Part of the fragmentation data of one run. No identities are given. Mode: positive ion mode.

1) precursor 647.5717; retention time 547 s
```text
(194.100, 3)
(302.213, 3)
(310.309, 3)
(321.168, 3)
(353.349, 9)
(354.364, 4)
(379.198, 3)
(396.367, 3)
(442.905, 4)
(474.089, 4)
(544.508, 3)
(582.911, 4)
(593.501, 4)
(612.961, 3)
(613.569, 5)
(640.469, 3)
(644.491, 3)
(645.443, 5)
(645.500, 3)
(645.595, 14)
(645.663, 3)
(647.568, 100)
```

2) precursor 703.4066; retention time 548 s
```text
(158.965, 14)
(174.115, 10)
(226.953, 30)
(262.196, 10)
(302.137, 9)
(333.090, 9)
(351.224, 9)
(362.922, 12)
(363.933, 9)
(430.912, 43)
(466.521, 11)
(516.817, 10)
(566.896, 15)
(581.513, 10)
(583.444, 11)
(584.453, 10)
(664.628, 10)
(694.092, 10)
(700.469, 12)
(701.482, 13)
(701.526, 13)
(703.405, 100)
```

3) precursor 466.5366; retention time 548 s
```text
(226.951, 1)
(242.285, 1)
(399.194, 1)
(463.805, 1)
(466.535, 100)
```

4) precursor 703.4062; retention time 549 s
```text
(142.938, 14)
(158.965, 17)
(193.120, 8)
(226.951, 36)
(263.155, 8)
(291.089, 9)
(328.146, 10)
(330.248, 10)
(362.927, 14)
(408.203, 8)
(430.293, 10)
(430.911, 21)
(479.730, 10)
(508.579, 8)
(586.471, 12)
(633.382, 9)
(637.273, 9)
(670.541, 8)
(701.408, 9)
(701.527, 24)
(701.641, 9)
(703.400, 100)
```

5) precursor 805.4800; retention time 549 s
```text
(104.932, 10)
(146.119, 17)
(150.096, 12)
(226.951, 11)
(244.941, 13)
(316.193, 10)
(475.871, 10)
(494.569, 25)
(495.575, 15)
(498.898, 15)
(520.315, 12)
(522.596, 15)
(555.443, 11)
(637.406, 12)
(653.595, 10)
(679.401, 11)
(685.524, 21)
(719.430, 19)
(759.454, 10)
(803.481, 12)
(803.625, 13)
(805.477, 100)
```

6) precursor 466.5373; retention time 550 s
```text
(214.251, 1)
(226.946, 1)
(242.280, 1)
(254.071, 1)
(270.322, 1)
(463.306, 1)
(463.350, 1)
(464.379, 1)
(464.517, 1)
(466.536, 100)
```

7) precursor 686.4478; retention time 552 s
```text
(121.113, 10)
(139.145, 10)
(181.217, 13)
(201.105, 11)
(205.133, 10)
(215.919, 11)
(226.945, 10)
(277.138, 10)
(331.174, 11)
(352.810, 11)
(393.384, 18)
(397.325, 10)
(435.211, 10)
(537.221, 16)
(600.416, 10)
(616.522, 10)
(669.557, 11)
(682.599, 10)
(683.614, 12)
(684.435, 25)
(684.492, 15)
(686.447, 100)
```

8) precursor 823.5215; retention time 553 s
```text
(221.235, 2)
(279.182, 2)
(296.869, 2)
(326.334, 2)
(349.202, 4)
(350.205, 3)
(389.289, 2)
(466.528, 3)
(494.561, 2)
(495.566, 3)
(497.306, 8)
(537.303, 2)
(544.176, 2)
(567.272, 9)
(568.286, 4)
(569.099, 3)
(569.285, 3)
(601.478, 3)
(661.474, 3)
(821.520, 3)
(821.577, 2)
(823.512, 100)
```

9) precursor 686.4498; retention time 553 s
```text
(144.116, 8)
(150.887, 7)
(226.958, 8)
(310.310, 8)
(311.278, 7)
(347.265, 7)
(409.377, 7)
(419.196, 8)
(430.907, 8)
(458.248, 9)
(514.325, 7)
(522.637, 8)
(528.774, 7)
(569.380, 7)
(618.525, 9)
(619.752, 7)
(641.338, 8)
(671.204, 10)
(682.918, 8)
(683.456, 13)
(683.967, 18)
(686.444, 100)
```

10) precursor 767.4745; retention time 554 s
```text
(158.961, 8)
(226.953, 17)
(336.268, 8)
(415.169, 7)
(456.832, 7)
(474.418, 7)
(489.245, 27)
(490.243, 11)
(490.325, 7)
(498.910, 14)
(519.289, 21)
(520.295, 7)
(524.596, 8)
(623.238, 8)
(730.996, 11)
(760.058, 8)
(763.497, 8)
(764.510, 10)
(765.512, 21)
(765.582, 8)
(765.670, 8)
(767.469, 100)
```

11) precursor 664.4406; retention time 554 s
```text
(123.094, 11)
(146.109, 10)
(158.962, 16)
(226.946, 9)
(252.984, 12)
(254.204, 10)
(359.224, 10)
(386.155, 9)
(393.377, 9)
(395.139, 10)
(430.915, 20)
(511.559, 9)
(531.209, 10)
(540.435, 14)
(597.421, 9)
(661.380, 24)
(661.444, 17)
(661.967, 9)
(662.453, 17)
(662.551, 14)
(662.904, 9)
(664.431, 100)
```

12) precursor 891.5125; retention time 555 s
```text
(142.936, 6)
(216.147, 8)
(371.179, 10)
(390.323, 7)
(445.221, 7)
(517.382, 6)
(531.562, 7)
(538.291, 8)
(590.252, 9)
(591.292, 6)
(607.292, 8)
(608.268, 7)
(615.555, 7)
(687.396, 7)
(728.770, 7)
(791.606, 7)
(823.515, 100)
(824.524, 39)
(825.523, 15)
(826.519, 13)
(845.493, 9)
(891.504, 8)
```

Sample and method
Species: Cyanobacteria
Instrument: maXis
Preparation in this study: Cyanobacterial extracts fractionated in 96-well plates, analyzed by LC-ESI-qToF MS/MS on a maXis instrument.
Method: LC-ESI-qToF MS/MS, maXis
Title: Cyanobacteria
Accession: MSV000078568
